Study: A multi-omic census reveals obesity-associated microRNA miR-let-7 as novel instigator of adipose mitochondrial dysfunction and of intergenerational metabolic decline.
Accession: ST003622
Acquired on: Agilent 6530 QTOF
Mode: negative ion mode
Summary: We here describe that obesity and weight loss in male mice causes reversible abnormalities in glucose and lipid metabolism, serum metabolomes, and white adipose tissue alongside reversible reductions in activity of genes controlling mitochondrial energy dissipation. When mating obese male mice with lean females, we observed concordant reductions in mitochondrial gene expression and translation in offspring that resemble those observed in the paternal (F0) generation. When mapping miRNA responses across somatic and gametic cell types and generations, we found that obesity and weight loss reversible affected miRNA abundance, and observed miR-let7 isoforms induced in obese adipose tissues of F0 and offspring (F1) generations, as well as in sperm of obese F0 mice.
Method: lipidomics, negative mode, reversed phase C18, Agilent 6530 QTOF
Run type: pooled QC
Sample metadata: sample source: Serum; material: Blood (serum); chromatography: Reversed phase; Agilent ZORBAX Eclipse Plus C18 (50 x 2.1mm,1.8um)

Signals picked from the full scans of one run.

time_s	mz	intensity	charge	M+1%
378	878.628	1.5e3	-	-
378	113.072	1.2e3	-	-
378	800.624	9.1e2	-	-
378	352.213	1.2e3	-	-
378	155.000	9.6e2	-	-
379	337.237	9.6e2	-	-
379	285.181	1.3e3	-	-
379	269.246	9.4e2	-	-
379	856.618	8.6e2	-	-
379	203.029	8.3e2	-	-
379	790.594	2.0e3	-	-
379	481.425	1.1e3	1	50
379	225.010	1.0e3	-	-
380	113.100	8.2e2	-	-
380	341.111	1.2e3	-	-
380	283.035	1.1e3	-	-
380	373.011	1.6e3	-	-
380	150.999	8.9e2	-	-
380	291.158	1.2e3	-	-
381	309.173	1.3e3	-	-
381	792.585	1.2e3	-	-
381	247.168	8.8e2	-	-
381	305.214	1.5e3	-	-
381	113.072	1.2e3	-	-
381	374.993	1.2e3	-	-
381	421.154	1.1e3	-	-
381	422.133	1.4e3	-	-
381	1086.723	1.2e3	1	51
381	388.028	1.0e3	-	-
382	745.557	1.6e3	1	29
382	808.547	1.1e3	-	-
382	101.002	1.1e3	-	-
382	1020.556	1.1e3	-	-
382	826.627	9.1e2	-	-
382	340.124	8.8e2	-	-
382	1085.721	1.6e3	-	-
382	938.552	1.4e3	1	56
382	824.630	8.4e2	-	-
383	291.198	1.5e3	-	-
383	1021.556	8.3e2	-	-
385	914.556	1.4e3	-	-
385	265.148	1.3e3	-	-
385	862.634	1.1e3	-	-
385	810.561	1.1e3	-	-
385	819.612	1.0e3	-	-
385	996.550	9.1e2	1	68
385	900.667	8.8e2	1	61
385	545.451	8.6e2	-	-
389	1022.574	9.5e2	-	-
389	667.596	9.4e2	-	-
389	233.032	9.1e2	-	-
389	1036.646	9.0e2	-	-
389	415.306	8.9e2	-	-
390	916.567	1.1e3	-	-
390	181.068	1.0e3	-	-
390	859.665	9.1e2	-	-
390	283.032	8.6e2	-	-
390	998.569	8.4e2	-	-
390	940.588	1.2e3	-	-
390	309.177	1.1e3	-	-
390	800.561	8.4e2	-	-
391	373.014	1.3e3	-	-
391	155.005	1.2e3	-	-
393	860.634	1.5e3	-	-
393	924.670	1.5e3	1	55
393	499.173	1.1e3	-	-
394	817.627	1.4e3	-	-
394	956.661	1.1e3	1	60
394	121.031	1.0e3	-	-
394	899.656	8.6e2	-	-
394	179.054	9.6e2	-	-
394	978.640	1.2e3	1	58
394	353.205	8.6e2	-	-
395	983.011	8.7e2	-	-
395	422.133	1.3e3	-	-
395	1092.685	8.9e2	-	-
395	848.667	1.4e3	-	-
395	581.429	1.2e3	-	-
395	1003.662	1.1e3	-	-
395	868.651	1.4e3	-	-
395	219.006	9.3e2	-	-
395	821.629	8.4e2	1	66
396	948.675	1.7e3	1	49
396	1091.681	1.4e3	-	-
396	341.111	1.4e3	-	-
396	771.633	1.2e3	1	46
396	337.233	9.9e2	-	-
399	1034.331	8.9e2	-	-
400	910.659	1.8e3	1	52
400	1117.699	1.5e3	1	63
400	914.658	1.5e3	-	-
400	797.653	1.3e3	-	-
400	858.666	1.2e3	-	-
400	804.613	1.0e3	1	57
400	1029.676	8.4e2	-	-
403	224.025	1.6e3	-	-
403	626.568	1.5e3	-	-
403	277.183	1.4e3	-	-
403	799.646	1.4e3	-	-
403	650.575	1.3e3	-	-
403	863.656	9.0e2	-	-
403	227.200	8.4e2	-	-
407	940.667	1.3e3	-	-
407	248.961	1.8e3	-	-
407	724.570	1.5e3	-	-
407	798.646	1.5e3	-	-
407	908.652	1.0e3	-	-
407	728.559	1.7e3	1	67
407	155.001	1.0e3	-	-
407	886.690	9.4e2	-	-
407	862.651	1.2e3	-	-
407	941.671	8.7e2	-	-
408	610.576	1.5e3	-	-
408	499.171	1.2e3	-	-
408	155.008	1.0e3	-	-
408	489.279	1.2e3	-	-
408	646.553	9.4e2	-	-
408	666.603	1.1e3	-	-
408	340.127	8.4e2	-	-
409	283.035	1.0e3	-	-
409	358.997	1.1e3	-	-
409	309.174	1.2e3	-	-
410	421.159	1.2e3	-	-
410	181.072	1.1e3	-	-
410	400.146	1.5e3	-	-
410	731.578	1.9e3	-	-
410	396.392	1.2e3	1	31
410	812.578	9.6e2	-	-
410	150.999	8.5e2	-	-
411	248.961	1.9e3	-	-
411	1034.344	9.5e2	-	-
411	160.973	8.4e2	-	-
411	421.155	1.2e3	-	-
411	956.662	8.5e2	-	-
411	265.147	1.6e3	-	-
411	401.135	9.0e2	-	-
411	113.101	8.7e2	-	-
411	203.028	8.2e2	-	-
411	956.980	8.3e2	-	-
412	223.142	9.2e2	-	-
412	300.010	8.7e2	-	-
412	676.584	1.5e3	1	63
412	489.278	1.2e3	-	-
412	305.217	1.3e3	-	-
412	422.132	1.2e3	-	-
412	638.573	1.2e3	-	-
412	269.090	9.6e2	-	-
413	695.536	1.3e3	-	-
413	623.571	1.5e3	1	50
413	225.002	9.0e2	-	-
413	155.001	1.3e3	-	-
413	696.607	1.2e3	-	-
413	113.991	8.2e2	-	-
413	875.657	1.8e3	1	49
413	388.030	1.1e3	-	-
413	1034.328	9.6e2	-	-
413	341.111	1.1e3	-	-
413	269.087	8.5e2	-	-
414	580.395	1.3e3	1	55
414	423.145	8.3e2	-	-
414	197.049	1.3e3	-	-
414	113.072	1.6e3	-	-
415	305.219	1.0e3	-	-
415	305.214	1.4e3	-	-
415	223.142	9.7e2	-	-
415	847.662	1.1e3	-	-
415	300.009	9.4e2	-	-
416	858.661	1.0e3	-	-
417	841.635	9.9e2	-	-
417	664.584	8.2e2	-	-
419	903.691	1.7e3	1	74
419	224.024	1.6e3	-	-
419	1173.756	1.5e3	1	74
419	941.691	1.4e3	-	-
419	910.661	1.3e3	1	50
419	374.991	1.1e3	-	-
420	1173.766	1.4e3	1	78
420	882.658	9.3e2	1	67
423	928.703	2.0e3	1	66
423	754.573	1.1e3	1	49
423	867.648	8.9e2	-	-
423	890.669	1.7e3	-	-
423	808.970	1.1e3	-	-
423	884.577	1.0e3	-	-
424	812.660	1.3e3	-	-
424	721.544	1.1e3	1	51
427	681.621	1.4e3	-	-
427	217.123	1.0e3	-	-
427	880.663	9.3e2	1	63
427	794.614	8.6e2	1	68
428	1034.337	1.1e3	-	-
428	353.204	1.0e3	-	-
429	886.589	1.3e3	-	-
429	224.027	1.5e3	-	-
429	155.001	1.2e3	-	-
429	886.599	1.2e3	-	-
429	376.101	1.2e3	-	-
429	684.613	9.4e2	-	-
429	179.057	8.5e2	-	-
430	706.561	1.7e3	1	50
430	160.975	8.6e2	-	-
430	715.035	8.4e2	-	-
431	592.567	1.1e3	-	-
431	944.601	8.3e2	1	53
434	682.602	1.3e3	1	45
434	209.004	1.2e3	-	-
434	710.626	1.1e3	-	-
434	621.001	1.1e3	-	-
434	202.030	8.6e2	-	-
435	181.071	1.0e3	-	-
435	422.137	9.7e2	-	-
435	389.288	9.0e2	-	-
435	101.001	1.1e3	-	-
435	924.674	1.1e3	-	-
435	283.031	9.8e2	-	-
435	572.431	9.7e2	1	57
435	374.995	1.3e3	-	-
435	341.109	1.2e3	-	-
435	309.171	1.1e3	-	-
436	388.033	9.7e2	-	-
436	282.252	9.5e2	-	-
436	224.023	1.8e3	-	-
436	708.609	1.1e3	-	-
436	179.057	9.4e2	-	-
436	118.969	8.8e2	-	-
436	656.562	1.7e3	1	48
436	806.605	1.7e3	1	56
436	682.589	1.2e3	1	46
436	389.292	1.0e3	-	-
436	197.051	9.1e2	-	-
437	174.002	8.8e2	-	-
437	113.101	8.4e2	-	-
437	618.581	1.9e3	1	45
437	1647.987	1.2e3	-	-
437	233.030	9.1e2	-	-
438	1037.713	1.1e3	1	73
438	981.259	8.2e2	-	-
440	860.672	1.2e3	1	60
440	887.698	1.1e3	1	85
440	942.683	1.1e3	1	45
440	697.546	9.2e2	-	-
440	101.005	8.5e2	-	-
440	113.072	1.4e3	-	-
440	224.026	1.7e3	-	-
440	285.183	1.1e3	-	-
440	916.708	8.3e2	1	67
441	886.696	1.5e3	-	-
441	421.158	1.0e3	-	-
441	300.010	9.7e2	-	-
441	782.631	1.3e3	1	45
441	59.098	1.2e3	-	-
441	269.089	1.2e3	-	-
441	118.969	9.4e2	-	-
441	422.130	1.1e3	-	-
441	353.203	1.0e3	-	-
442	864.665	9.7e2	-	-
442	283.033	9.2e2	-	-
442	221.000	9.0e2	-	-
443	782.622	1.1e3	-	-
443	197.049	1.1e3	-	-
443	225.011	8.4e2	-	-
443	376.102	9.4e2	-	-
443	219.006	8.2e2	-	-
444	826.676	1.8e3	-	-
444	715.038	9.1e2	-	-
444	197.963	9.1e2	-	-
444	464.015	8.9e2	-	-
444	276.992	1.6e3	-	-
444	223.142	9.9e2	-	-
445	422.135	1.1e3	-	-
445	291.201	8.7e2	-	-
445	374.992	1.6e3	-	-
445	305.214	1.0e3	-	-
445	530.465	9.0e2	-	-
445	217.120	1.2e3	-	-
445	827.680	1.1e3	-	-
445	358.995	1.0e3	-	-
445	101.000	1.2e3	-	-
445	808.657	8.5e2	-	-
446	694.633	1.8e3	-	-
446	715.043	1.0e3	-	-
446	422.132	1.2e3	-	-
446	283.036	1.0e3	-	-
446	657.565	1.0e3	-	-
446	358.998	9.4e2	-	-
446	253.031	8.5e2	-	-
447	421.153	1.2e3	-	-
447	376.101	1.0e3	-	-
447	305.222	8.6e2	-	-
447	798.595	9.7e2	1	58
447	983.010	8.2e2	-	-
448	455.013	1.4e3	-	-
448	159.078	8.5e2	-	-
448	309.175	1.3e3	-	-
448	113.072	1.3e3	-	-
448	695.637	1.1e3	-	-
448	225.015	8.2e2	-	-
449	723.563	1.1e3	-	-
449	282.252	9.2e2	-	-
449	362.982	8.7e2	-	-
451	682.580	1.5e3	-	-
451	202.033	8.7e2	-	-
452	728.637	1.5e3	-	-
452	707.596	1.5e3	-	-
452	400.149	1.1e3	-	-
452	224.024	1.9e3	-	-
452	277.185	1.2e3	-	-
452	651.602	8.5e2	-	-
452	644.590	1.3e3	1	58
452	710.627	8.4e2	1	61
453	217.123	1.3e3	-	-
453	285.182	1.1e3	-	-
453	784.656	9.1e2	1	56
453	644.578	1.1e3	-	-
453	197.051	9.1e2	-	-
453	726.652	1.8e3	-	-
453	824.608	1.2e3	-	-
453	376.101	1.0e3	-	-
453	421.156	9.7e2	-	-
453	720.577	9.6e2	1	56
453	256.239	9.1e2	-	-
454	754.651	1.6e3	1	46
454	374.996	1.1e3	-	-
454	669.590	1.4e3	-	-
454	652.595	9.1e2	1	39
454	448.999	8.8e2	-	-
454	155.006	1.2e3	-	-
454	681.596	1.0e3	-	-
454	606.581	9.7e2	-	-
454	780.623	8.5e2	-	-
455	223.144	9.5e2	-	-
455	280.979	8.8e2	-	-
455	277.187	1.0e3	-	-
456	374.993	1.5e3	-	-
456	155.001	1.2e3	-	-
456	101.005	1.1e3	-	-
456	670.583	8.5e2	-	-
456	746.592	1.1e3	1	51
456	956.977	9.1e2	-	-
457	668.588	1.8e3	-	-
457	695.603	1.1e3	-	-
457	179.058	8.7e2	-	-
457	341.111	1.0e3	-	-
457	422.135	9.4e2	-	-
457	669.584	1.1e3	-	-
457	808.630	9.4e2	1	63
458	423.419	1.1e3	-	-
458	489.280	8.8e2	-	-
459	856.686	1.3e3	1	57
459	930.727	1.2e3	-	-
459	703.003	1.1e3	-	-
460	892.684	1.0e3	1	63
460	869.663	8.5e2	-	-
461	417.038	1.0e3	-	-
461	121.031	1.0e3	-	-
461	220.996	9.4e2	-	-
461	225.009	8.4e2	-	-
461	1034.328	1.3e3	-	-
461	197.049	1.1e3	-	-
461	285.183	1.0e3	-	-
461	464.015	9.4e2	-	-
462	283.032	1.1e3	-	-
462	160.975	9.4e2	-	-
462	359.001	8.6e2	-	-
462	155.004	1.2e3	-	-
463	101.001	1.1e3	-	-
463	960.741	1.3e3	-	-
463	499.170	9.0e2	-	-
463	253.031	8.9e2	-	-
463	422.129	1.2e3	-	-
463	277.184	9.4e2	-	-
463	358.996	9.1e2	-	-
463	256.236	1.1e3	-	-
464	448.996	8.4e2	-	-
464	1176.788	9.3e2	-	-
464	341.114	9.4e2	-	-
464	362.981	1.0e3	-	-
465	456.995	1.4e3	-	-
465	155.001	1.1e3	-	-
465	353.205	1.0e3	-	-
465	160.976	9.6e2	-	-
465	961.744	9.4e2	-	-
465	256.233	1.1e3	-	-
465	822.646	9.6e2	-	-
465	341.110	9.2e2	-	-
465	121.033	8.7e2	-	-
466	285.179	9.9e2	-	-
466	745.630	8.2e2	-	-
466	668.605	1.2e3	1	55
466	113.989	1.1e3	-	-
466	613.003	9.1e2	-	-
466	309.174	1.3e3	-	-
466	277.183	1.2e3	-	-
466	744.628	9.8e2	-	-
466	796.630	9.6e2	-	-
466	422.133	9.7e2	-	-
466	282.252	8.4e2	-	-
467	709.652	1.9e3	-	-
467	767.621	1.5e3	-	-
467	718.612	9.5e2	-	-
